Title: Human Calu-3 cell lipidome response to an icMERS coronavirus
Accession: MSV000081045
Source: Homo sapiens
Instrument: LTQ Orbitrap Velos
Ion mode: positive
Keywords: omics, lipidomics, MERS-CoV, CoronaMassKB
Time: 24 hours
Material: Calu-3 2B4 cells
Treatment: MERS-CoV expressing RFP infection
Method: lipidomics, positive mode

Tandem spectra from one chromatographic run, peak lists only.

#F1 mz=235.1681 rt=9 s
|m/e|rel_int|
|:---|:---|
|217.1476|100|
|179.0816|74|
|207.0421|28|
|217.9900|24|
|199.2226|18|
|174.9699|16|
|128.8366|16|
|191.0987|15|
|192.9121|13|
|162.9817|13|
|194.0147|11|
|83.0034|11|
|116.8380|10|
|97.0162|10|
|189.1157|9|
|106.9738|9|
|121.1119|9|
|180.0739|8|
|151.0919|8|
|149.0778|8|
|84.9100|8|
|112.8936|7|

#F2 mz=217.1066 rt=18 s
|m/e|rel_int|
|:---|:---|
|199.0475|100|
|173.0236|57|
|155.0255|53|
|176.0643|14|
|129.0067|13|
|157.1132|13|
|158.0537|13|
|161.1771|10|
|200.0846|9|
|129.9649|7|
|156.0651|5|
|175.0845|4|
|158.9313|3|
|160.1908|3|
|143.0328|3|
|110.9470|3|
|133.1769|2|
|83.0035|2|

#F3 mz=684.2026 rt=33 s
|m/e|rel_int|
|:---|:---|
|429.1320|100|
|355.1854|15|
|341.1911|11|
|221.1127|6|
|445.1252|5|
|665.5977|5|
|666.4844|4|
|354.3195|2|

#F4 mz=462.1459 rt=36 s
|m/e|rel_int|
|:---|:---|
|445.1251|100|
|444.1444|15|
|156.1234|10|
|446.0313|7|
|399.1552|6|
|404.2115|6|
|359.2751|6|
|417.9497|5|
|418.8358|5|
|376.0141|5|
|363.7183|5|
|402.8573|5|
|419.8285|4|
|429.0349|4|
|436.0451|4|
|353.3370|4|
|322.2907|4|
|375.2827|4|
|318.8902|4|
|99.0791|3|
|417.2211|3|
|237.2635|3|

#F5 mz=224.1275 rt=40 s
|m/e|rel_int|
|:---|:---|
|224.1299|100|
|206.0581|30|
|166.0905|20|
|164.0720|18|
|182.1981|17|
|207.1190|17|
|197.1510|14|
|180.9698|13|
|128.8858|12|
|167.0181|11|
|138.0386|10|
|200.9712|8|
|178.0369|8|
|57.9550|7|
|138.9096|7|
|161.0050|5|
|82.9932|5|
|165.1674|4|
|123.0934|4|

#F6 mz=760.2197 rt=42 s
|m/e|rel_int|
|:---|:---|
|505.1642|100|
|281.0239|39|
|503.1868|35|
|357.1194|21|
|429.1018|17|
|504.2482|16|
|676.7988|16|
|699.9079|10|
|431.1619|10|
|360.8440|10|
|716.0202|10|
|703.1446|9|
|742.7900|9|
|738.9142|9|
|300.9301|9|
|520.2656|8|
|283.0570|8|
|299.0521|8|
|282.1269|8|
|341.0247|7|
|701.3239|7|
|707.4341|7|

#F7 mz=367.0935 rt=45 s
|m/e|rel_int|
|:---|:---|
|309.0123|100|
|340.1013|24|
|349.1629|21|
|307.0967|16|
|128.8551|10|
|324.2778|7|
|249.8532|7|
|293.2677|7|
|205.0998|7|
|323.0186|6|
|350.2092|6|
|209.1422|6|
|189.2432|5|
|324.9302|5|
|164.8654|5|
|224.8594|5|
|295.2568|5|
|332.3978|5|
|195.1150|4|
|159.0932|4|
|310.1688|4|
|278.9558|4|

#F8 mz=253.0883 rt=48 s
|m/e|rel_int|
|:---|:---|
|235.1189|100|
|236.1634|24|
|217.1706|24|
|176.9941|18|
|195.2354|18|
|169.0401|15|
|128.9543|14|
|175.0125|12|
|193.0065|10|
|147.0120|9|
|81.0652|9|
|197.7885|8|
|218.2321|7|
|99.1269|7|
|123.1258|6|
|108.9789|6|
|165.1277|6|
|225.0917|6|
|194.0348|6|
|82.9547|5|
|179.0439|4|
|209.2206|4|

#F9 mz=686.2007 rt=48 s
|m/e|rel_int|
|:---|:---|
|430.0696|100|
|431.1189|79|
|429.1206|40|
|626.8204|28|
|356.1976|28|
|677.3071|21|
|568.9286|20|
|342.0575|17|
|357.1066|16|
|360.0919|16|
|387.0295|13|
|563.3828|12|
|588.9916|12|
|668.1123|11|
|598.9082|11|
|342.9631|11|
|589.8012|10|
|295.9260|10|
|477.7532|9|
|585.2248|8|
|643.7552|7|
|669.3915|7|

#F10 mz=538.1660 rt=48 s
|m/e|rel_int|
|:---|:---|
|521.0302|100|
|505.1678|19|
|282.9448|15|
|281.0714|8|
|504.0272|6|
|521.6760|4|
|478.1203|4|
|418.9933|4|
|475.0065|4|
|453.0342|3|
|481.1501|3|
|519.2823|3|
|448.8043|3|
|494.3527|2|

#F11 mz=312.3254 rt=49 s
|m/e|rel_int|
|:---|:---|
|312.3257|100|
|226.9039|8|
|128.9531|8|
|271.1676|6|
|253.8882|4|
|241.9088|3|
|194.7958|2|
|177.7924|2|
|174.1773|2|
|291.1322|2|
|126.9497|2|

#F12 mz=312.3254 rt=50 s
|m/e|rel_int|
|:---|:---|
|294.2145|100|
|295.1226|69|
|257.0590|21|
|281.9290|20|
|226.9531|19|
|123.0262|18|
|267.2637|15|
|173.0945|15|
|269.9589|15|
|253.0262|14|
|129.1514|12|
|240.1210|11|
|254.8808|11|
|103.0840|10|
|162.0313|10|
|183.1608|9|
|272.2104|9|
|191.1310|8|
|271.0848|8|
|73.0212|8|
|181.0610|8|
|289.1880|7|

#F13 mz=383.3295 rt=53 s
|m/e|rel_int|
|:---|:---|
|365.1180|100|
|366.2610|49|
|323.1402|45|
|247.2162|29|
|285.0613|28|
|177.0874|22|
|339.0205|19|
|299.2856|16|
|341.1194|15|
|270.2431|14|
|301.2000|13|
|253.3030|12|
|324.9828|12|
|305.2125|11|
|164.0156|11|
|338.2455|11|
|347.1929|11|
|175.1533|10|
|326.1040|9|
|327.2200|8|
|262.8682|8|
|367.4287|8|

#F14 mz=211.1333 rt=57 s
|m/e|rel_int|
|:---|:---|
|211.1321|100|
|163.2053|17|
|154.1223|16|
|178.9955|13|

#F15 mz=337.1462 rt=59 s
|m/e|rel_int|
|:---|:---|
|319.1747|100|
|295.1855|44|
|296.1855|30|
|279.1192|28|
|319.9860|27|
|264.9966|16|
|328.8237|10|
|217.0821|10|
|287.1457|8|
|235.1636|6|
|161.0983|4|
|296.9262|4|
|83.0143|4|

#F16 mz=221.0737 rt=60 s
|m/e|rel_int|
|:---|:---|
|221.0735|100|
|124.9371|14|
|128.9527|5|
|139.1659|4|
|111.1007|3|
|153.1536|3|
|104.9733|3|
|203.1060|3|
|133.1340|3|

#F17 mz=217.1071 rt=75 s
|m/e|rel_int|
|:---|:---|
|217.1069|100|
|155.0701|45|
|173.0807|28|
|111.0437|11|
|199.0974|6|

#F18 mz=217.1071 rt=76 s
|m/e|rel_int|
|:---|:---|
|154.9813|100|
|173.0580|86|
|199.0687|71|
|111.1008|14|
|200.0433|11|
|155.8570|8|
|157.0721|7|
|159.0518|4|
|158.0408|4|
|201.0743|2|
|161.9595|2|

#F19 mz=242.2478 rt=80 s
|m/e|rel_int|
|:---|:---|
|225.1639|100|
|224.1602|23|
|157.0846|14|
|214.1565|12|
|201.1010|11|
|189.1437|7|
|156.0962|7|
|182.0415|7|
|199.0550|7|
|185.0879|5|
|171.1823|5|
|202.2254|4|
|125.9384|4|
|208.0703|4|
|143.0540|3|
|182.8751|3|
|101.0985|3|
|85.0393|2|

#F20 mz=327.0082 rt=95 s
|m/e|rel_int|
|:---|:---|
|250.9414|100|
|309.2566|21|
|175.0107|7|
|249.9759|7|
|266.9984|4|
|181.0306|4|
|295.0309|3|
|291.2091|3|
|136.0150|3|
|300.8510|3|
|264.9931|3|
|242.9949|3|
|221.2680|3|

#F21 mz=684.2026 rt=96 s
|m/e|rel_int|
|:---|:---|
|429.0681|100|
|355.0937|34|
|341.0838|15|
|429.7180|6|
|675.3620|6|
|666.7314|5|
|445.3538|5|
|640.8561|3|
|413.0330|3|
|285.0204|2|
|620.8326|2|
|267.1840|2|
|586.5245|2|

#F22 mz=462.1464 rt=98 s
|m/e|rel_int|
|:---|:---|
|445.0703|100|
|417.3170|13|
|377.8577|8|
|402.9490|7|
|418.0161|6|
|446.0982|4|
|343.2494|4|
|436.9194|4|
|315.2779|3|
|420.0467|3|
|290.2733|3|
|389.0804|3|
|435.8667|3|
|367.0882|3|
|264.1604|2|
|267.1138|2|
|399.3046|2|
|405.2567|2|

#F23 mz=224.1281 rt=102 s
|m/e|rel_int|
|:---|:---|
|224.1320|100|
|206.0531|53|
|165.0710|24|
|207.0315|24|
|208.0201|19|
|183.0472|18|
|167.1081|17|
|120.9958|10|
|179.8370|9|
|197.1303|9|
|59.9905|9|
|124.1031|6|
|180.9619|4|

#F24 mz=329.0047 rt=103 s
|m/e|rel_int|
|:---|:---|
|252.9793|100|
|250.9657|78|
|252.0852|16|
|269.1961|13|
|174.9417|12|
|284.9716|8|
|176.9568|8|
|209.2242|7|
|149.9404|6|
|311.2762|5|
|268.3170|5|
|302.9054|5|
|286.0571|4|
|294.1518|4|
|283.1029|4|
|293.3110|4|
|131.0381|4|
|217.1251|3|
|255.0414|3|
|287.1521|3|
|301.0674|3|
|266.8187|2|

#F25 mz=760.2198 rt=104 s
|m/e|rel_int|
|:---|:---|
|503.3692|100|
|505.2205|85|
|281.0458|45|
|282.9773|35|
|183.8939|35|
|429.0905|34|
|431.0870|32|
|341.0718|26|
|282.0072|26|
|430.3228|25|
|504.1975|25|
|689.7195|24|
|357.0825|21|
|716.9131|18|
|710.1221|18|
|698.0500|16|
|355.1029|16|
|733.4357|12|
|722.4174|12|
|310.3426|11|
|432.1352|11|
|268.9911|9|

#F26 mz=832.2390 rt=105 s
|m/e|rel_int|
|:---|:---|
|355.0900|100|
|281.0532|23|
|429.2348|17|
|295.1745|16|
|503.2454|16|
|810.5473|13|
|577.2259|11|
|783.6450|10|
|791.9956|6|
|284.9470|5|
|815.3814|5|
|221.1139|4|
|633.8481|4|
|340.9056|4|
|745.5435|4|
|637.3279|3|
|773.7729|3|
|647.8335|3|
|367.4467|3|
|322.1389|3|
|502.0669|3|
|492.5782|2|

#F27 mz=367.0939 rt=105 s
|m/e|rel_int|
|:---|:---|
|308.9534|100|
|349.2450|49|
|307.0882|46|
|340.0825|43|
|282.7842|11|
|164.9007|10|
|267.1981|9|
|259.1519|8|
|331.2630|8|
|278.8265|7|
|323.3401|7|
|117.0937|6|
|265.2442|6|
|325.9021|5|
|217.2607|5|
|324.0116|5|
|341.9557|5|
|310.3061|5|
|213.0786|5|
|121.0053|4|
|280.9029|4|
|249.0289|4|

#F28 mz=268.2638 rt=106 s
|m/e|rel_int|
|:---|:---|
|233.2699|100|
|251.2082|95|
|250.2770|49|
|212.2585|18|
|94.9685|11|
|184.1355|11|
|156.1258|10|
|108.9981|10|
|209.1249|10|
|163.1820|9|
|168.1626|8|
|213.2118|7|
|193.1010|7|
|252.1747|7|
|88.0261|6|
|142.1850|6|
|181.1898|6|
|205.1677|6|
|207.2364|6|
|198.1367|5|
|232.2821|5|
|170.1634|5|

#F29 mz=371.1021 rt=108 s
|m/e|rel_int|
|:---|:---|
|355.1840|100|
|259.1668|84|
|353.2156|46|
|146.9921|17|
|241.1774|16|
|129.0830|13|
|149.1487|10|
|275.3013|10|
|339.2395|9|
|111.0484|8|
|257.2610|8|
|327.0092|7|
|223.1450|6|
|133.1080|5|
|286.9567|5|
|345.9868|5|
|239.1610|4|
|362.9420|4|
|311.0556|4|
|313.2645|3|
|330.2044|3|
|296.0741|3|

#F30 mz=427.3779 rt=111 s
|m/e|rel_int|
|:---|:---|
|269.2166|100|
|315.2968|36|
|287.1922|25|
|185.1346|13|
|129.0349|12|
|409.2424|11|
|328.8831|6|
|365.0697|4|
|111.0090|4|
|350.9763|4|
|223.0195|3|
|211.2540|3|
|297.3461|3|
|355.4109|3|
|410.1754|3|
|203.1812|3|
|343.0503|3|

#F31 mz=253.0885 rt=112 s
|m/e|rel_int|
|:---|:---|
|235.2650|100|
|217.2350|27|
|193.0957|21|
|236.2692|17|
|175.0639|10|
|189.1972|10|
|133.0065|9|
|177.0665|8|
|191.2152|8|
|183.1843|8|
|179.1683|7|
|129.0176|7|
|167.2141|6|
|81.0077|6|
|197.1834|5|
|225.1535|5|
|98.9297|5|
|153.0099|5|
|209.9446|4|
|211.2064|4|
|169.1654|4|
|230.1248|3|

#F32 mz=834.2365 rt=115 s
|m/e|rel_int|
|:---|:---|
|356.1041|100|
|747.5474|95|
|357.1548|90|
|355.1440|58|
|267.1599|36|
|504.1570|28|
|774.3247|27|
|649.5692|27|
|615.5816|24|
|429.3203|18|
|283.0941|15|
|431.3524|15|
|817.3972|14|
|416.1466|14|
|505.1989|14|
|744.1995|13|
|268.1249|13|
|736.7038|12|
|802.7916|11|
|347.0254|11|
|667.8507|11|
|220.9718|11|

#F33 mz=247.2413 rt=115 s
|m/e|rel_int|
|:---|:---|
|124.0606|100|
|149.1469|62|
|135.1084|62|
|230.0856|44|
|229.0590|33|
|205.2451|23|
|164.9771|22|
|137.1435|20|
|223.0200|18|
|184.8000|16|
|219.2733|14|
|218.2132|11|
|173.1752|11|
|211.2154|10|
|107.9907|10|
|95.1148|10|
|113.1262|8|
|136.1112|7|
|83.0505|7|
|176.2257|6|
|220.1483|6|
|178.2012|6|

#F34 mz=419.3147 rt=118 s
|m/e|rel_int|
|:---|:---|
|275.1899|100|
|401.0027|83|
|402.3363|60|
|328.8822|56|
|127.1155|50|
|342.3136|37|
|377.8727|31|
|374.8920|29|
|358.7687|23|
|370.8848|23|
|300.3344|22|
|239.0200|20|
|217.0828|20|
|376.0201|19|
|323.2829|18|
|390.0321|17|
|211.0176|16|
|348.0005|15|
|287.0980|15|
|210.1386|13|
|271.1197|13|
|392.8169|12|

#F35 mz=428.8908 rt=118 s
|m/e|rel_int|
|:---|:---|
|318.9803|100|
|341.1071|89|
|411.3359|21|
|359.1199|15|
|371.0765|13|
|344.9262|10|
|208.9269|10|
|298.3001|9|
|365.9637|9|
|270.2610|9|
|296.9310|9|
|316.2278|8|
|384.8997|8|
|388.1621|6|
|410.2759|6|
|269.2294|6|
|383.3014|6|
|111.1406|6|
|271.1038|5|
|128.9198|5|
|133.0274|5|
|417.8565|4|

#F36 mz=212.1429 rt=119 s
|m/e|rel_int|
|:---|:---|
|195.2284|100|
|165.1366|62|
|154.0602|34|
|125.1152|23|
|153.1744|20|
|57.0564|19|
|171.1006|13|
|141.9866|9|

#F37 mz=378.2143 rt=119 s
|m/e|rel_int|
|:---|:---|
|360.9182|100|
|178.0616|33|
|255.1663|29|
|350.4211|16|
|374.0091|14|
|235.1246|13|
|159.9583|11|
|334.0497|9|
|320.8805|9|
|352.9270|8|
|315.2479|8|
|228.2226|8|
|292.9515|7|
|342.8506|7|
|348.2809|6|
|334.9705|6|
|342.1065|6|
|262.2969|5|
|213.2545|4|
|337.2089|4|
|183.2276|3|
|115.0230|2|

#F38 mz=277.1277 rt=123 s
|m/e|rel_int|
|:---|:---|
|259.0145|100|
|231.2763|66|
|242.0648|37|
|219.1748|36|
|151.1791|35|
|221.0049|31|
|249.1136|26|
|195.9207|26|
|108.9496|25|
|141.0501|24|
|215.0067|20|
|137.0453|19|
|165.0031|18|
|187.1144|18|
|201.2101|17|
|127.0298|16|
|217.0597|15|
|235.1288|14|
|246.9865|12|
|176.1103|11|
|123.1189|11|
|260.2244|10|

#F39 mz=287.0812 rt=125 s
|m/e|rel_int|
|:---|:---|
|177.1128|100|
|269.1853|38|
|187.2131|34|
|241.8643|24|
|245.2621|17|
|243.3067|17|
|270.2900|15|
|227.1272|15|
|215.1582|13|
|229.1692|12|
|131.1164|12|
|174.1377|10|
|246.0296|9|
|241.1778|9|
|225.1037|9|
|263.0296|8|
|266.8444|7|
|166.9464|7|
|226.0790|6|
|256.9382|6|
|173.0937|5|
|251.2931|4|

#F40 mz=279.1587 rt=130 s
|m/e|rel_int|
|:---|:---|
|205.0472|100|
|279.1560|81|
|149.0674|31|
|261.2809|22|
|167.0884|13|
|262.1223|7|
|218.9913|6|
|238.0378|5|
|237.1329|5|
|263.2211|5|
|233.2013|3|
|145.0890|3|
|244.2184|3|
|125.0095|2|
|183.1448|2|
|119.0828|2|
|109.0896|2|

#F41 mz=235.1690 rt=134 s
|m/e|rel_int|
|:---|:---|
|217.2628|100|
|179.1709|47|
|193.2041|28|
|189.1016|24|
|128.9435|16|
|175.0017|15|
|207.9745|15|
|180.1703|15|
|123.0567|15|
|218.1009|15|
|191.1877|12|
|194.1156|10|
|56.9768|9|
|160.1960|8|
|147.1223|8|
|177.1771|8|
|161.9325|7|
|159.1239|6|
|82.0210|6|
|203.1255|5|
|91.0538|5|
|113.0943|5|

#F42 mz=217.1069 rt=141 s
|m/e|rel_int|
|:---|:---|
|199.1358|100|
|155.0720|76|
|173.0963|63|
|111.0970|17|
|156.0278|11|
|156.9661|7|
|214.1387|6|
|189.1309|6|
|175.0978|6|
|200.1301|5|
|149.1679|4|
|145.1127|4|
|109.0308|3|
|112.0959|3|

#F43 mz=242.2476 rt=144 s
|m/e|rel_int|
|:---|:---|
|225.2301|100|
|224.1730|73|
|184.1642|28|
|200.9659|19|
|198.0733|16|
|72.0486|11|
|206.1800|11|
|201.9707|11|
|147.9970|10|
|183.0935|10|
|199.0001|10|
|185.0916|10|
|97.0285|10|
|200.0389|9|
|226.2761|7|
|127.0653|6|
|196.2256|6|
|187.1031|5|
|171.1000|5|
|156.1924|5|
|214.0774|5|
|157.1532|4|

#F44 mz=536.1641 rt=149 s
|m/e|rel_int|
|:---|:---|
|281.0502|100|
|299.0612|59|
|415.0376|57|
|149.0448|43|
|341.0153|17|
|344.9760|14|
|147.0655|12|
|326.9648|9|
|108.1495|8|
|317.9052|8|
|356.6584|7|
|221.0857|7|
|378.8023|7|
|516.6179|7|
|168.8253|6|
|368.7140|6|
|103.8871|6|
|90.9459|6|
|261.1469|6|

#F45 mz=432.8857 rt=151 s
|m/e|rel_int|
|:---|:---|
|320.9484|100|
|322.9942|94|
|415.1935|31|
|416.2625|20|
|318.9868|17|
|209.0236|10|
|210.9236|9|
|387.9755|9|
|372.9407|9|
|329.0991|8|
|275.2361|7|
|320.1015|6|
|358.9473|5|
|322.0688|5|
|141.1118|5|
|375.3896|5|
|313.1809|4|
|398.4612|4|
|149.0686|4|
|273.1910|4|
|369.3382|4|
|333.3931|4|

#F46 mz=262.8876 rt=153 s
|m/e|rel_int|
|:---|:---|
|164.9201|100|
|142.9382|46|
|262.8877|16|
|245.2260|3|

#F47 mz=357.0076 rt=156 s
|m/e|rel_int|
|:---|:---|
|311.0320|100|
|339.3388|63|
|297.0308|38|
|325.1441|30|
|312.1405|28|
|348.8839|28|
|340.2851|27|
|330.2474|21|
|348.2574|19|
|115.0983|16|
|247.2982|15|
|341.1790|14|
|299.3001|13|
|271.1848|13|
|313.1913|12|
|298.1945|12|
|205.7665|11|
|295.0352|10|
|293.9974|10|
|241.0260|10|
|328.3708|10|
|257.1115|8|

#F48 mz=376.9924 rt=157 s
|m/e|rel_int|
|:---|:---|
|330.9618|100|
|278.7886|80|
|358.7825|78|
|314.9444|43|
|341.3276|39|
|359.4005|36|
|369.2529|21|
|332.0281|21|
|287.1676|18|
|277.0808|15|
|165.1161|15|
|295.2142|14|
|246.1674|14|
|361.0084|12|
|329.3848|12|
|349.2679|10|
|258.0188|10|
|295.8759|10|
|271.0447|10|
|167.0876|10|
|296.9284|9|
|360.3289|9|

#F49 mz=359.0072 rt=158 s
|m/e|rel_int|
|:---|:---|
|359.0072|100|
|298.9851|33|
|313.0011|26|
|247.0930|25|
|164.9202|9|
|123.0760|7|
|332.9948|6|
|100.0924|6|

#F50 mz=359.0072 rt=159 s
|m/e|rel_int|
|:---|:---|
|297.0409|100|
|342.2533|99|
|341.1292|98|
|313.0485|87|
|239.2135|65|
|213.2050|59|
|285.1254|58|
|285.7603|52|
|299.0412|50|
|217.1025|48|
|301.1181|43|
|296.2526|36|
|253.0352|30|
|300.0636|28|
|270.9415|24|
|312.0850|18|
|198.0347|18|
|331.2555|17|
|343.1533|16|
|223.1647|16|
|193.0271|14|
|261.0618|12|

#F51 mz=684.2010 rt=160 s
|m/e|rel_int|
|:---|:---|
|429.2054|100|
|667.4097|16|
|355.0653|16|
|341.1463|13|
|221.0793|8|
|675.5321|7|
|639.3141|6|
|597.3188|6|
|666.3529|6|
|620.7100|6|
|586.3318|6|
|428.3723|5|
|540.6320|4|
|652.8456|4|
|564.3470|4|
|512.9130|3|
|359.1712|3|
|499.4940|3|
|484.3485|3|
|604.0150|3|
|336.9221|3|
|215.2380|3|

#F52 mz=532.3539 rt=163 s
|m/e|rel_int|
|:---|:---|
|375.1715|100|
|431.2338|88|
|487.2966|32|
|532.3546|6|
|319.1089|4|

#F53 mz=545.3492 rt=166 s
|m/e|rel_int|
|:---|:---|
|527.4136|100|
|536.7420|62|
|500.1667|26|
|482.3905|20|
|528.4457|19|
|533.6757|13|
|510.4667|10|
|464.4891|9|
|489.2730|8|
|537.3996|8|
|453.4388|6|
|483.7097|6|
|439.3670|5|
|462.9852|5|
|481.4937|5|
|379.3048|5|
|454.2870|4|
|444.4796|4|
|469.3793|4|
|400.3908|4|
|424.8571|4|
|355.2940|4|

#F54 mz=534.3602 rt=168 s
|m/e|rel_int|
|:---|:---|
|433.2399|100|
|377.1776|85|
|376.1749|71|
|489.3029|45|
|432.2369|41|
|375.1717|16|
|534.3567|8|
|488.3016|7|
|431.2429|5|
|321.1147|3|
|511.8268|2|

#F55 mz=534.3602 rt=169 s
|m/e|rel_int|
|:---|:---|
|489.3469|100|
|488.4260|35|
|433.2761|16|
|432.3071|10|
|487.5227|4|
|431.3236|2|

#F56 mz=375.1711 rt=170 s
|m/e|rel_int|
|:---|:---|
|319.1089|100|
|375.1718|59|
|263.0465|46|

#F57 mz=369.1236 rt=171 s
|m/e|rel_int|
|:---|:---|
|161.9254|100|
|159.9392|27|
|337.1570|23|
|160.9784|20|
|208.0136|18|
|233.9662|7|
|210.1231|6|
|209.0041|5|
|351.2371|5|
|116.0228|4|

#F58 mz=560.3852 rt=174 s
|m/e|rel_int|
|:---|:---|
|515.4365|100|
|497.3585|85|
|543.3645|74|
|542.4700|48|
|551.6732|44|
|487.3814|23|
|479.4357|17|
|525.3801|14|
|552.4918|13|
|514.5301|12|
|548.5640|6|
|528.4415|6|
|437.3519|5|
|549.4767|5|
|291.3456|5|
|420.4993|5|
|385.3749|4|
|511.0887|4|
|471.1668|4|
|369.3795|4|
|461.3467|4|
|443.3356|4|

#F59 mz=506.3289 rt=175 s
|m/e|rel_int|
|:---|:---|
|377.1778|100|
|433.2404|83|
|376.1744|63|
|489.3029|31|
|432.2363|26|
|375.1700|14|
|387.1720|13|
|99.0431|5|
|133.0851|5|
|320.1133|4|
|123.0804|4|
|97.0647|3|
|389.9720|3|
|410.6842|3|
|289.0438|3|
|118.8927|3|
|195.7937|3|
|475.9813|3|
|96.0623|2|
|436.3083|2|

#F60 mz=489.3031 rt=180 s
|m/e|rel_int|
|:---|:---|
|433.2465|100|
|432.2576|30|
|480.7428|12|
|377.1606|9|
|376.1714|6|
|471.3026|4|
|444.3004|4|
|481.3882|3|
|472.2411|3|
|431.1150|2|
